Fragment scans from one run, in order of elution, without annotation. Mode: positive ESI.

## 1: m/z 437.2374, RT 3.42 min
207.0838 12.4, 249.0408 12.6, 295.2003 13.5, 320.8604 13.5, 346.9888 15.7, 357.1642 11.9, 371.0360 13.5, 386.8571 11.5, 391.0371 12.4, 393.1967 13.0, 413.4752 11.5, 416.0327 15.9, 426.9827 13.0, 437.2351 100.0

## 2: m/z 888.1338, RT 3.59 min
267.1082 100.0, 269.1122 9.6, 341.8587 13.6, 410.9378 9.6, 437.4588 12.1, 465.8779 10.5, 491.3812 10.1, 542.9833 17.0, 634.1281 11.2, 644.0064 78.3, 645.0088 9.8, 646.0330 10.7, 646.8201 10.1, 846.8975 11.0

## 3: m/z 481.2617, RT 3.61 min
169.0541 8.9, 196.9552 9.8, 207.0266 8.4, 217.1028 8.0, 290.9825 10.6, 319.0023 8.7, 337.9585 8.7, 345.8333 7.5, 367.7200 11.1, 406.9697 8.0, 435.9907 9.1, 475.2244 8.0, 475.7234 13.3, 481.2578 100.0

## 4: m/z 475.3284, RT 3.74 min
144.9242 9.1, 166.0837 9.9, 182.8958 8.3, 230.9101 10.9, 244.0319 7.7, 267.1050 8.0, 272.9851 9.1, 282.0791 7.7, 294.9817 8.4, 331.1226 10.0, 413.0224 8.0, 442.0999 9.3, 443.9514 7.8, 475.3218 100.0

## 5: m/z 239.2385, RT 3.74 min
93.0718 20.3, 103.0535 28.8, 120.0814 56.3, 128.9525 14.0, 166.0879 14.6, 167.0890 15.6, 168.0490 17.4, 171.1019 17.7, 181.0756 15.1, 192.1016 100.0, 193.1044 22.1, 208.0301 15.8, 215.0521 14.8, 230.1245 14.3

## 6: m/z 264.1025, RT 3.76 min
120.0808 10.4, 146.0514 6.6, 154.0157 6.7, 168.0568 6.7, 169.0541 6.5, 170.0596 7.4, 199.0647 6.5, 208.0674 11.6, 209.0648 7.2, 224.0396 6.3, 231.0692 7.8, 245.1241 7.9, 256.0588 6.6, 264.1006 100.0

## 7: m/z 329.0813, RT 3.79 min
173.0547 18.6, 186.0720 18.9, 206.0856 19.3, 226.9564 19.9, 267.1082 41.3, 283.0752 85.4, 295.9704 20.5, 301.0852 34.2, 303.0793 18.9, 303.9511 22.0, 319.0942 100.0, 322.1059 19.3, 327.2350 27.0, 329.0784 50.0

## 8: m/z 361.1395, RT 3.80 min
199.0830 12.1, 200.0915 11.4, 213.1028 10.8, 216.0192 9.4, 241.0924 10.8, 255.1147 10.7, 273.1226 19.5, 280.0705 9.5, 283.1049 42.9, 301.1189 22.9, 333.1418 30.3, 334.1469 16.1, 343.1299 14.5, 361.1406 100.0

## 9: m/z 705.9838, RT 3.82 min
267.1050 10.4, 272.1112 10.4, 330.0190 11.9, 424.9087 12.4, 518.0093 9.5, 535.9621 9.5, 571.4501 10.2, 602.0362 10.6, 606.9327 11.2, 617.4704 12.2, 618.0046 11.9, 627.7396 10.1, 644.0049 100.0, 645.0132 20.8

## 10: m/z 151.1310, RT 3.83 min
89.9402 8.4, 107.0730 10.5, 120.0791 22.1, 122.0615 8.8, 128.0253 9.1, 131.9978 8.9, 133.0080 15.6, 134.0963 30.7, 135.1035 100.0, 136.1086 25.6, 138.0455 10.1, 142.0018 9.4, 149.1230 8.8, 151.1290 29.0

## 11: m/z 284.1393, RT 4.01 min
103.0546 7.3, 103.0788 7.8, 130.0647 100.0, 131.0670 13.6, 132.0820 17.8, 159.0943 6.8, 167.0316 7.5, 170.0586 14.2, 185.1258 7.9, 198.0405 8.1, 262.9327 7.7, 265.9712 7.1, 267.1051 7.2, 284.1428 50.7

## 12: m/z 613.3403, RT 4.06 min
238.0317 9.3, 291.0641 12.0, 297.2351 8.7, 309.0014 9.7, 332.9685 12.7, 398.9758 8.9, 421.9480 10.8, 506.7283 10.8, 524.9798 8.7, 536.4415 9.5, 556.8771 11.2, 571.9880 9.1, 602.0203 14.6, 613.3398 100.0

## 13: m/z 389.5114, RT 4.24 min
243.9293 75.8, 250.9352 68.1, 273.0838 82.4, 273.9066 86.8, 276.9916 85.7, 282.6878 82.4, 288.9356 67.0, 297.9870 76.9, 307.8829 69.2, 317.0929 100.0, 329.2747 67.0, 358.0056 71.4, 369.0112 68.1, 369.1908 74.7

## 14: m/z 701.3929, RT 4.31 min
168.9764 11.3, 312.2633 12.5, 372.0028 13.4, 455.9272 12.1, 484.8256 10.6, 486.5097 12.1, 487.0279 13.0, 508.9031 10.6, 531.9656 12.3, 583.5401 15.1, 644.0084 100.0, 645.0049 16.7, 685.9844 11.5, 701.3832 22.9

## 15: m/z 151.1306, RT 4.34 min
88.0160 6.6, 95.0676 6.0, 107.0689 6.3, 110.9744 13.8, 122.9006 7.2, 130.0168 7.7, 132.0022 7.3, 133.0892 14.2, 134.0961 29.1, 135.1036 100.0, 136.1092 16.2, 146.9991 7.8, 149.1132 7.8, 151.1302 41.4

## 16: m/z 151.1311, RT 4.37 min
91.0572 7.9, 107.0689 6.6, 110.9795 6.4, 117.0546 8.3, 117.0718 6.2, 120.0784 11.8, 122.0855 6.1, 128.9863 7.7, 132.0010 23.7, 134.0961 59.1, 135.1030 100.0, 136.1066 10.4, 148.1136 7.3, 151.1295 27.4

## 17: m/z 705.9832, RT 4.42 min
351.9818 13.8, 373.9668 12.3, 378.3903 10.5, 459.8792 11.7, 490.9181 11.1, 498.9495 10.7, 561.4652 12.8, 602.0375 12.6, 602.0737 13.0, 618.9497 10.5, 622.4651 12.8, 640.9268 10.7, 644.0091 100.0, 685.9844 11.1

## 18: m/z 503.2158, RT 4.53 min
146.0572 11.5, 159.0903 15.1, 183.0901 40.7, 184.0746 25.3, 229.0966 100.0, 230.0976 13.5, 257.0926 11.9, 283.1385 12.8, 311.1424 13.6, 356.1609 17.4, 357.1570 10.5, 490.5478 9.8, 501.2130 8.6, 503.2150 23.3

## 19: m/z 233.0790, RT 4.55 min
108.0058 13.6, 116.9663 15.3, 131.0468 12.3, 149.0136 11.9, 160.0381 13.8, 167.9174 13.8, 169.0929 11.4, 177.0490 14.0, 182.9792 12.5, 185.1717 12.3, 188.1026 13.4, 191.9819 13.8, 212.9355 10.4, 233.0767 100.0

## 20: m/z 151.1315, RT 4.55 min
110.9712 9.0, 118.0688 13.5, 118.9657 9.7, 120.0797 25.9, 121.0841 8.4, 122.0989 8.4, 131.0696 9.6, 132.0032 19.3, 132.0786 8.8, 134.0956 45.3, 135.1035 100.0, 136.1061 27.3, 145.9274 9.4, 151.1312 24.9

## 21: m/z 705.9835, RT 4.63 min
343.1663 11.0, 348.1279 14.5, 393.0429 11.2, 480.3792 11.4, 533.4400 11.0, 541.0883 17.1, 575.6155 11.4, 599.5078 10.8, 602.0262 14.5, 605.1932 12.3, 640.7404 11.2, 644.0098 100.0, 645.0114 29.7, 683.9686 14.5

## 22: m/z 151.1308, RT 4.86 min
105.0317 4.4, 105.0684 4.3, 106.0663 9.9, 110.9710 5.2, 119.0721 4.9, 120.0790 8.5, 121.0850 8.4, 132.0054 5.1, 134.0969 34.8, 134.9516 4.1, 135.1044 100.0, 136.1077 11.9, 149.1156 4.9, 151.1314 30.1

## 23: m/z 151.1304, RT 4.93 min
108.9843 7.2, 110.0114 6.2, 110.9724 5.4, 116.9319 5.6, 118.0673 5.3, 120.0787 15.8, 121.0876 6.2, 122.0935 5.1, 132.0031 7.7, 134.0956 33.1, 135.1038 100.0, 136.1042 11.8, 149.1181 6.7, 151.1310 33.3

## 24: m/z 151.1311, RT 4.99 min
91.0534 8.4, 107.0725 7.2, 118.9657 6.7, 119.0482 6.6, 120.0810 9.4, 128.0208 6.5, 128.9863 6.6, 132.0050 10.7, 132.9937 9.2, 134.0964 60.7, 135.1042 100.0, 136.1082 12.7, 137.1118 6.3, 151.1288 43.7

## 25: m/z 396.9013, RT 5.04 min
131.0063 15.9, 167.9948 30.6, 187.0233 16.1, 230.9141 24.7, 246.9098 21.6, 247.9254 100.0, 249.9259 49.2, 255.0566 17.3, 257.9192 48.9, 259.9188 24.9, 305.9861 15.9, 325.9965 16.9, 378.9448 20.4, 396.9026 30.9

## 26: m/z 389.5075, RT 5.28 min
105.9413 47.4, 115.9633 42.1, 149.0217 62.5, 162.9795 50.0, 230.9462 43.4, 233.9653 48.0, 248.9810 55.9, 282.9185 45.4, 283.1461 47.4, 291.9506 41.5, 308.1621 40.8, 329.0830 40.8, 349.0009 83.5, 360.0064 100.0

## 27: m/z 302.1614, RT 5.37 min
109.0778 4.9, 116.0518 13.9, 136.0257 6.5, 172.1123 5.9, 172.9394 5.5, 219.2104 5.3, 225.1073 6.8, 235.9391 5.4, 241.2511 6.4, 241.9688 6.3, 242.9697 5.6, 246.0662 5.5, 259.0482 5.9, 302.1598 100.0

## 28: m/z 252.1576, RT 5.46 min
120.0536 7.3, 135.1150 9.3, 166.9620 7.8, 177.0093 12.1, 191.1006 8.0, 194.9383 15.3, 195.1384 8.8, 204.1531 10.6, 217.0676 11.1, 225.2208 8.6, 230.0490 9.5, 230.1003 8.0, 236.0156 7.8, 252.1559 100.0

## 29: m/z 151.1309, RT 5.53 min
91.0572 3.7, 105.0684 3.5, 106.0701 3.8, 110.0089 5.1, 120.0808 15.9, 121.0828 3.7, 122.0197 3.3, 131.9300 3.7, 133.0112 3.4, 134.0957 33.2, 135.1042 100.0, 136.1065 13.5, 148.1155 3.4, 151.1311 28.1

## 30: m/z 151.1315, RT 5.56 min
68.9053 5.0, 94.0632 5.2, 103.0566 4.3, 120.0817 20.7, 122.0615 5.2, 122.0967 4.0, 128.0163 5.8, 132.0054 4.9, 133.0846 9.3, 134.0957 41.8, 135.1037 100.0, 136.1071 19.1, 148.1112 5.8, 151.1305 29.6

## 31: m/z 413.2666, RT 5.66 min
166.9856 14.8, 241.0641 16.0, 249.0724 20.2, 255.0752 16.4, 257.0694 25.1, 278.0725 16.2, 366.1533 15.0, 370.1143 16.9, 379.0683 15.7, 391.0774 100.0, 392.0851 15.3, 400.0808 56.3, 407.7089 15.7, 411.2690 14.8

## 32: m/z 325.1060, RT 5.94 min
95.0832 13.8, 116.0556 24.5, 118.0732 15.8, 128.1458 14.8, 154.0751 12.4, 199.0809 13.0, 199.9073 12.4, 204.0857 100.0, 205.0946 19.2, 206.0832 21.8, 210.0818 12.4, 263.9982 14.8, 285.2734 19.8, 320.0627 12.4

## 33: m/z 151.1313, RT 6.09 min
106.0671 6.7, 107.0751 3.3, 110.0090 3.3, 118.0697 4.0, 120.0805 13.8, 122.0946 6.7, 133.0365 2.7, 134.0964 32.7, 135.0110 2.8, 135.1036 100.0, 136.1078 18.0, 137.1086 3.0, 149.1206 2.6, 151.1318 15.4

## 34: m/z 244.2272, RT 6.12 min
119.9556 20.7, 131.0105 15.5, 131.9735 13.7, 143.1116 14.8, 152.0610 13.9, 162.9391 14.6, 167.0805 15.0, 188.0346 19.2, 197.1230 13.9, 222.8855 13.3, 226.1820 15.5, 226.2155 100.0, 227.2172 31.8, 244.2239 81.7

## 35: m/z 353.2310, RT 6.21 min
239.0707 10.7, 243.1187 9.2, 287.0039 10.6, 288.2021 9.9, 289.0913 12.3, 303.9496 11.9, 307.1117 9.4, 313.2255 11.6, 324.0806 13.1, 335.2749 11.1, 338.9948 11.4, 348.1133 10.1, 351.1610 11.2, 353.2269 100.0

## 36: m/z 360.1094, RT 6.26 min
177.0008 4.8, 189.0000 6.7, 202.9522 3.2, 220.9703 20.7, 222.9734 4.4, 237.9121 3.3, 247.9838 38.6, 248.9883 4.5, 249.9778 3.8, 304.0469 15.4, 305.0508 3.8, 306.0412 5.8, 306.9723 3.7, 360.1081 100.0

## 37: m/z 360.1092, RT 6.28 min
165.0723 3.5, 177.0032 5.4, 189.0022 4.4, 220.9716 15.1, 221.9729 5.0, 247.9822 26.0, 248.9874 7.0, 249.9796 7.3, 304.0469 17.4, 306.0421 3.4, 331.9562 3.4, 343.2293 3.5, 351.8850 3.3, 360.1071 100.0

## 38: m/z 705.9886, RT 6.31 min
139.0505 14.7, 214.1251 15.2, 220.9287 14.7, 283.0125 17.0, 310.9566 14.7, 365.1448 15.0, 468.9417 16.2, 501.0280 14.0, 531.3694 14.7, 547.9897 14.0, 575.8069 14.0, 634.0082 18.8, 644.0107 100.0, 705.9810 24.3

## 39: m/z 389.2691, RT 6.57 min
183.1194 52.4, 240.1367 54.1, 258.1523 50.0, 283.0093 48.4, 299.2011 62.3, 329.1015 56.5, 332.0941 57.4, 338.6726 59.0, 348.9959 100.0, 355.2493 64.7, 365.9554 50.8, 369.0113 50.8, 371.2565 48.4, 372.2565 49.2

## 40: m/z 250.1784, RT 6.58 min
115.9613 7.5, 121.0325 9.0, 133.0801 9.6, 149.1352 9.6, 156.0154 8.0, 165.0084 9.6, 171.1228 8.6, 181.1051 8.7, 191.0842 7.5, 205.0186 9.9, 209.1167 8.7, 219.0190 9.4, 229.0330 7.5, 250.1768 100.0

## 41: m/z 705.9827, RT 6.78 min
86.9308 13.7, 135.0040 14.2, 338.0244 19.0, 445.4202 17.5, 468.0671 15.4, 496.8714 16.0, 498.9853 13.9, 540.0242 14.2, 568.1912 14.2, 593.8301 15.7, 634.1533 13.4, 644.0078 100.0, 675.1767 20.0, 685.7866 18.0

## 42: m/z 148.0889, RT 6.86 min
106.0040 13.5, 106.0643 8.1, 107.0751 7.2, 107.1225 6.7, 108.0762 6.8, 117.0589 7.4, 120.0801 10.8, 124.0130 8.3, 126.9736 7.5, 130.9672 6.9, 132.0057 15.1, 133.1145 6.7, 134.0961 43.9, 135.1041 100.0

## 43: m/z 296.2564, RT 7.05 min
109.1070 8.9, 111.0929 8.9, 130.0260 11.0, 146.1006 8.4, 158.9249 9.5, 161.9929 8.2, 223.2481 9.9, 237.0748 11.2, 250.9416 9.5, 253.9328 9.4, 274.7110 9.7, 275.2662 9.5, 283.0059 13.4, 296.2568 100.0

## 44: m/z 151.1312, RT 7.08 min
88.9615 2.9, 93.0584 3.5, 106.0684 3.5, 115.0544 2.9, 116.9298 3.1, 120.0800 10.9, 122.0594 2.9, 123.0089 2.8, 128.9842 2.7, 134.0958 31.5, 135.1035 100.0, 136.1072 12.3, 146.9607 3.2, 151.1318 19.0

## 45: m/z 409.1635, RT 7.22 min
128.9841 11.3, 184.0712 11.5, 203.9201 15.1, 220.9228 11.9, 221.1388 12.3, 225.0626 11.9, 314.8148 13.9, 320.3867 12.5, 344.2069 13.1, 346.4185 11.9, 368.9424 12.9, 381.4628 13.1, 396.0673 12.1, 409.1591 100.0

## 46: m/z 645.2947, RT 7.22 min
227.1754 19.1, 253.0948 48.8, 295.1093 33.5, 297.1237 49.3, 315.9493 19.1, 403.1923 20.4, 409.1535 26.7, 494.2277 36.5, 495.2257 23.4, 522.2150 22.1, 581.2390 100.0, 582.2390 52.6, 613.2539 33.3, 614.2654 28.1

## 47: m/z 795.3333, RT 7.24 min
275.1135 8.1, 360.4029 7.8, 395.9089 9.3, 407.3192 9.4, 409.1615 100.0, 410.1657 53.7, 411.1657 20.9, 541.8065 7.8, 584.8536 7.9, 618.1335 7.3, 638.9739 7.3, 674.9738 7.5, 687.4295 8.1, 691.8457 7.6

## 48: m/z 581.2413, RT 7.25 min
225.1014 51.1, 304.1232 50.3, 305.1183 56.2, 306.1690 46.7, 311.9014 52.5, 343.1329 59.9, 356.1800 47.4, 374.1560 100.0, 402.1827 59.9, 403.1837 64.3, 435.3927 50.3, 436.1931 51.8, 537.1055 53.3, 568.2331 72.3

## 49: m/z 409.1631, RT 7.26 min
101.9484 8.2, 203.0004 8.6, 278.9360 9.0, 282.0792 10.2, 294.9100 9.4, 302.0581 7.8, 317.9902 8.4, 336.1975 9.4, 338.2221 7.9, 341.2532 9.3, 359.2393 7.8, 364.4341 9.5, 379.0063 7.8, 409.1597 100.0

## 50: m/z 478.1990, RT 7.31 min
238.1096 12.8, 253.1343 12.0, 269.1353 13.6, 271.1096 15.3, 321.2280 10.3, 328.1431 12.7, 344.1368 11.5, 378.1807 20.5, 390.1798 20.4, 450.1999 23.2, 451.2085 10.2, 460.2004 11.5, 461.1892 13.5, 478.1961 100.0

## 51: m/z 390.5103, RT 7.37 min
95.0832 69.7, 174.9001 68.6, 219.9891 66.3, 296.9436 76.4, 298.8397 76.4, 298.9567 73.0, 339.0039 71.9, 339.9996 87.6, 350.0357 67.4, 358.0153 86.5, 360.0073 100.0, 360.1083 67.4, 360.1687 67.4, 361.0077 86.5

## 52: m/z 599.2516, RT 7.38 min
144.0726 13.9, 171.1098 15.5, 213.0635 13.0, 227.1184 38.3, 249.0755 15.5, 271.1094 31.6, 274.0187 14.6, 287.1353 100.0, 288.1415 38.6, 301.9821 16.1, 311.9647 15.0, 460.7079 14.1, 504.9246 20.0, 537.2716 16.1

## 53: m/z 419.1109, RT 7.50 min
149.0182 13.5, 168.9093 10.5, 214.0132 100.0, 233.0897 9.9, 266.9100 11.3, 282.9489 10.9, 289.9786 9.7, 329.0220 11.3, 350.9858 11.3, 363.9441 13.3, 381.1675 11.7, 386.9632 14.5, 399.0673 10.7, 419.1081 34.2

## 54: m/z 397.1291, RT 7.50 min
128.9923 9.5, 146.9389 8.1, 172.1149 15.9, 179.9740 7.2, 192.0310 11.3, 204.0873 100.0, 205.0893 13.0, 239.0184 8.5, 241.0750 7.6, 262.1841 8.0, 312.9321 11.3, 349.0088 7.4, 353.1367 7.7, 377.0136 7.8

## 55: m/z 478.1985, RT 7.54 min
269.1279 12.8, 271.1071 22.3, 297.1235 38.9, 302.1296 15.1, 303.0309 13.3, 304.1104 14.9, 318.1535 15.9, 344.1407 16.5, 390.1773 18.0, 419.2583 12.8, 432.1954 20.6, 450.1926 45.8, 460.1831 15.2, 478.1978 100.0

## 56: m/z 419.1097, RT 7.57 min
167.9898 12.7, 172.1163 24.5, 178.9476 13.1, 200.1635 14.6, 212.9996 12.0, 214.0144 100.0, 223.8938 13.8, 325.8925 12.5, 366.0734 13.3, 379.2040 11.6, 387.0219 13.5, 397.2309 13.1, 417.2315 11.8, 419.1048 37.2

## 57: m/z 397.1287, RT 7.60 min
115.9604 12.3, 128.1429 18.1, 148.0217 15.0, 172.1161 9.1, 192.0301 24.7, 204.0879 100.0, 205.0888 26.4, 206.0829 15.1, 273.9331 10.3, 320.1054 9.4, 337.1433 9.7, 346.9447 10.3, 347.0003 9.4, 357.1874 9.3

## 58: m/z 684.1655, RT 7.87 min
498.1422 19.8, 521.1400 18.3, 522.1437 20.0, 579.1401 27.3, 616.1729 14.4, 616.9517 11.4, 631.1703 11.6, 638.1553 37.6, 639.1653 23.8, 645.0353 10.5, 656.1699 100.0, 657.1712 35.8, 658.1619 20.3, 684.1635 31.1

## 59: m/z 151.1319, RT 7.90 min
98.9625 4.1, 105.0665 3.5, 106.0657 3.3, 107.0710 3.7, 115.0480 3.2, 117.0762 3.3, 120.0794 13.3, 122.0902 3.3, 130.0238 3.5, 132.0065 3.8, 134.0960 35.7, 135.1039 100.0, 136.1068 10.8, 151.1302 23.6

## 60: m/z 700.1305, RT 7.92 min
617.1797 33.3, 627.1021 22.5, 641.1172 27.9, 644.0009 27.4, 654.1338 46.0, 655.1261 28.1, 657.1620 22.3, 672.1334 100.0, 673.1356 42.5, 690.1519 65.2, 691.1563 22.5, 692.1377 21.7, 693.1396 22.5, 700.1310 54.0

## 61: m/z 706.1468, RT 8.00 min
190.1254 15.1, 342.9861 13.2, 443.1764 12.8, 447.0897 13.0, 461.5287 14.4, 480.2098 14.2, 592.0667 13.7, 594.1411 12.8, 602.0233 19.9, 644.0032 100.0, 660.1290 19.6, 663.2278 20.1, 677.1518 13.2, 694.1776 14.2

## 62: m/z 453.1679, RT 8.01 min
106.9023 7.7, 163.0103 10.1, 213.0695 12.1, 247.1103 9.4, 282.0337 11.3, 298.0389 9.8, 300.0370 13.9, 376.0872 8.2, 376.9251 8.2, 378.0581 9.1, 408.9319 10.7, 419.1772 8.5, 429.9991 8.9, 453.1649 100.0

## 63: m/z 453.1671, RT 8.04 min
106.9036 12.9, 141.1400 8.7, 199.9665 8.3, 238.0411 7.9, 246.9930 11.7, 274.2792 8.4, 280.0279 30.1, 282.0322 12.5, 298.0410 29.3, 300.0373 18.2, 301.0596 8.0, 337.2897 8.5, 435.9247 8.4, 453.1621 100.0

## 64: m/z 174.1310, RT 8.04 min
100.9922 5.6, 118.0678 18.1, 120.0690 4.5, 121.0348 4.8, 132.0017 8.8, 132.0866 4.9, 134.9394 6.6, 135.0029 8.3, 135.1013 4.5, 140.9486 8.2, 153.0517 4.5, 154.9955 4.6, 156.9566 4.6, 174.1310 100.0

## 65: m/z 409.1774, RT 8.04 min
169.9685 25.7, 171.9646 14.8, 194.0035 8.9, 196.0055 10.7, 212.0166 24.1, 214.0136 18.5, 222.0099 18.5, 224.0142 16.8, 236.0536 15.9, 238.0555 7.2, 254.0614 25.8, 255.0670 14.7, 256.0553 16.1, 409.1737 100.0

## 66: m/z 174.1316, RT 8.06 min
112.9507 6.0, 116.9880 5.8, 118.0692 7.1, 128.9820 6.2, 132.0028 17.2, 132.0879 7.4, 133.0067 5.4, 150.0130 11.2, 153.9615 6.3, 156.8893 6.1, 157.0114 6.3, 160.0987 5.5, 165.0135 6.0, 174.1294 100.0

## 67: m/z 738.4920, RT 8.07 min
411.2289 4.9, 437.1936 100.0, 438.1945 26.1, 439.2033 11.9, 459.8713 4.9, 479.5078 4.8, 521.9477 4.9, 537.5395 6.1, 550.9991 6.5, 563.3680 5.4, 622.0079 6.6, 644.0140 10.3, 655.1248 5.6, 695.8512 5.0

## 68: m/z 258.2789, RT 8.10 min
103.0768 4.9, 111.0824 4.6, 149.1352 4.8, 158.9299 2.7, 159.9275 4.1, 214.9209 4.2, 217.0853 5.2, 220.8815 2.8, 234.9590 3.3, 236.9400 4.7, 237.1208 3.8, 240.2631 4.2, 256.2564 4.3, 258.2792 100.0

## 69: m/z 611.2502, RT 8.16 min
193.0065 22.8, 285.0787 22.4, 300.9559 22.8, 334.9362 22.4, 381.2220 29.5, 401.3008 22.0, 415.8952 20.2, 491.0905 20.9, 492.8695 23.1, 510.9394 25.4, 513.5744 27.6, 524.2233 21.3, 555.1617 74.3, 557.1624 100.0

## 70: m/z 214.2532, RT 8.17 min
110.9776 13.7, 111.0363 9.9, 129.9874 12.6, 131.9324 9.4, 132.9906 8.6, 167.0419 14.3, 173.0469 11.3, 186.0558 7.5, 190.0924 8.8, 194.0780 14.1, 202.1139 14.3, 210.9684 9.6, 212.1089 8.1, 214.2532 100.0

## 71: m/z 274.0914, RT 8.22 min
96.0813 33.5, 97.0898 15.3, 98.0736 7.6, 110.0946 8.2, 139.1343 100.0, 140.1426 37.5, 141.1477 7.9, 160.1063 7.9, 172.1189 8.4, 185.0393 7.0, 195.1052 13.7, 204.9474 7.4, 214.9151 8.5, 269.9621 7.2

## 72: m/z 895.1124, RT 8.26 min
106.0644 8.8, 138.1275 6.4, 139.1361 31.6, 140.1393 7.0, 149.0235 6.6, 160.1121 13.6, 274.0903 100.0, 275.0931 15.1, 276.0851 23.8, 277.0172 6.4, 277.0813 8.6, 642.0266 8.0, 644.0160 12.6, 812.8058 8.1

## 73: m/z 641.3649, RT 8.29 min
245.9509 20.2, 277.0977 17.8, 298.1315 21.4, 329.2166 17.8, 351.7693 21.1, 428.1766 19.0, 441.8826 26.4, 448.1801 17.5, 465.3267 18.1, 489.1256 20.5, 603.0220 32.1, 622.0339 20.8, 639.6736 20.5, 641.3669 100.0

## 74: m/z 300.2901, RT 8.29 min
100.0787 23.3, 123.0840 12.8, 135.9190 11.3, 202.9154 10.9, 226.1598 11.3, 243.9324 17.9, 248.0026 12.3, 254.2692 13.0, 257.2426 11.1, 258.2738 12.1, 282.2785 100.0, 283.2794 34.8, 284.2796 11.3, 300.2908 71.2

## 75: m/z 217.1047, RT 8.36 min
105.0347 72.3, 147.9909 14.3, 158.1080 14.1, 160.9890 62.7, 161.9967 11.5, 165.9934 12.3, 166.1094 11.9, 174.9869 12.7, 179.0012 56.1, 195.0500 27.1, 197.0119 100.0, 204.0565 12.1, 215.0207 20.7, 217.1036 57.4

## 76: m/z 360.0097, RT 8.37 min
149.0574 100.0, 215.9286 55.4, 230.0490 48.7, 248.1435 49.6, 253.1279 52.9, 255.1552 47.1, 276.1344 47.1, 309.2253 55.4, 313.1081 54.5, 319.2157 53.7, 319.9557 52.0, 344.9494 50.4, 345.2008 53.7, 360.0100 49.6

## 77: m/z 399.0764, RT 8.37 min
105.0360 23.0, 117.9585 12.7, 149.0621 29.6, 160.9906 16.9, 179.0012 20.6, 281.1040 13.5, 294.9544 12.1, 332.9408 12.5, 333.9461 15.3, 338.0537 13.7, 341.9877 13.1, 352.9945 15.1, 387.0023 12.5, 399.0723 100.0

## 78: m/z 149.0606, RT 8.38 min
105.0332 19.8, 106.0049 5.1, 106.0352 3.0, 106.0663 3.3, 108.0774 3.3, 116.9728 3.1, 118.0666 3.0, 120.0804 9.3, 122.1033 4.0, 132.0035 4.0, 134.0958 35.7, 135.1041 100.0, 136.1083 20.7, 149.0600 44.4

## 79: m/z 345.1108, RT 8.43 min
101.0002 6.1, 116.0577 6.4, 136.9930 6.5, 139.1350 6.5, 140.0143 10.5, 172.1118 13.6, 172.9929 11.4, 200.9442 6.7, 208.0934 6.0, 246.0913 6.5, 247.1258 6.7, 325.9069 6.7, 343.1666 6.3, 345.1099 100.0

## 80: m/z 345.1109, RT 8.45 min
139.1334 7.2, 140.0148 6.8, 158.9199 6.2, 163.0788 6.9, 172.1156 32.5, 172.9908 15.3, 173.1150 6.8, 177.9214 6.8, 180.0381 7.1, 202.9550 8.8, 206.1086 6.1, 230.0824 6.7, 290.0939 7.1, 345.1088 100.0

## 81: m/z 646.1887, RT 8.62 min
448.2210 6.7, 477.2181 5.7, 506.1937 8.1, 507.1967 6.5, 521.2187 16.1, 522.2177 6.3, 535.2231 7.1, 581.2380 39.9, 582.2422 24.3, 613.2576 11.0, 614.2678 10.4, 632.1557 7.2, 644.0107 100.0, 646.1794 6.7

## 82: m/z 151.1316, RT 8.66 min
93.0584 2.1, 108.0783 2.1, 119.0681 2.1, 120.0820 12.1, 122.0967 2.9, 134.0956 25.4, 135.1037 100.0, 136.1066 8.0, 151.1306 27.8

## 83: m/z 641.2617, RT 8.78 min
188.0674 39.3, 323.1987 44.8, 327.1356 36.2, 344.1715 100.0, 371.1592 57.7, 401.4445 47.2, 413.1685 41.1, 414.9056 35.0, 430.1801 41.7, 432.1889 35.6, 580.8901 36.8, 582.0034 38.0, 583.0121 35.6, 623.2778 36.2

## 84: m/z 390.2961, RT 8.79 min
183.0683 34.0, 191.9546 28.1, 246.9351 32.5, 249.0568 32.0, 279.0891 30.1, 304.0609 28.6, 330.9889 32.0, 340.0622 32.5, 349.0047 31.5, 350.0322 32.5, 359.0141 38.4, 369.0153 36.9, 377.9999 36.9, 390.2945 100.0

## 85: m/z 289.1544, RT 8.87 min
135.0842 14.9, 171.9309 12.9, 177.0313 22.2, 184.0687 14.0, 209.1513 12.7, 210.1310 14.4, 233.0895 56.9, 243.2089 13.8, 249.0412 13.1, 251.0979 13.8, 271.2094 12.9, 272.1607 12.1, 287.3249 14.4, 289.1532 100.0

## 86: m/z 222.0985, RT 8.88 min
101.9505 8.9, 116.0518 34.0, 117.0592 8.9, 128.1413 9.5, 140.1464 10.8, 162.0360 8.9, 172.1149 100.0, 173.1195 15.4, 177.9534 8.4, 204.0879 24.1, 204.1164 9.3, 206.0973 10.1, 209.1139 9.0, 222.0996 34.2

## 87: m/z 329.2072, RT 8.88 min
111.1160 11.9, 112.9211 11.2, 128.1425 12.1, 174.8818 12.7, 177.0359 12.3, 236.0525 15.2, 264.9596 11.0, 267.2061 13.2, 289.1523 100.0, 298.2106 12.1, 301.0078 11.0, 319.0916 13.0, 327.1974 15.6, 329.2055 17.6

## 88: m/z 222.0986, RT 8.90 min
116.0525 37.9, 137.0610 9.8, 142.9760 7.3, 158.9676 7.3, 162.9315 9.8, 166.0044 7.3, 167.1088 8.5, 172.1152 100.0, 173.1148 16.4, 204.0885 12.7, 205.0882 15.7, 207.1156 8.3, 209.1340 7.4, 222.0995 49.4

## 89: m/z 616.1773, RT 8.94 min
230.8922 7.1, 351.1203 10.4, 441.1008 7.0, 478.1666 6.8, 497.1337 7.5, 541.3020 8.6, 551.9479 7.4, 555.1652 6.8, 557.1633 55.5, 558.1642 34.4, 559.1723 14.0, 607.7819 7.7, 614.1807 10.0, 616.1751 100.0

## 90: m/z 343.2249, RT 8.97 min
163.0745 6.0, 164.0155 5.0, 164.0741 3.9, 166.0660 4.6, 179.0542 5.9, 179.9688 4.6, 271.2014 8.2, 303.2009 5.7, 305.1585 5.3, 320.1270 4.6, 324.2862 4.0, 325.2894 4.5, 341.2104 14.5, 343.2231 100.0

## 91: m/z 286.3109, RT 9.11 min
107.9730 8.4, 109.0967 9.9, 169.1010 10.5, 196.1269 10.4, 209.0680 9.0, 225.1837 11.0, 240.9085 10.7, 244.2624 9.5, 246.9290 9.6, 256.0974 8.4, 256.1229 10.5, 268.3112 9.8, 269.3054 11.0, 286.3104 100.0

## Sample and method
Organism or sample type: Actinomyces naeslundii
Acquired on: maXis
Preparation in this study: Biofilm cultures extracted with ethyl acetate, then acetonitrile/methanol; UHPLC Kinetex C18 column, Bruker maXis qTOF, ESI positive mode, m/z 100-2000, data-dependent MS/MS.
Study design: Oral bacterial isolate Actinomyces naeslundii was grown anaerobically in SHI medium and sampled at several time points to profile secreted peptidic small molecules by LC-MS/MS. The design compares extracts at different growth times, with two replicates each.
Sample: time: 72 h; medium: SHI medium; material: bacterial culture extract
Study: Actinomyces naeslundi oral isolate
Keywords: oral bacteria lcms
Accession: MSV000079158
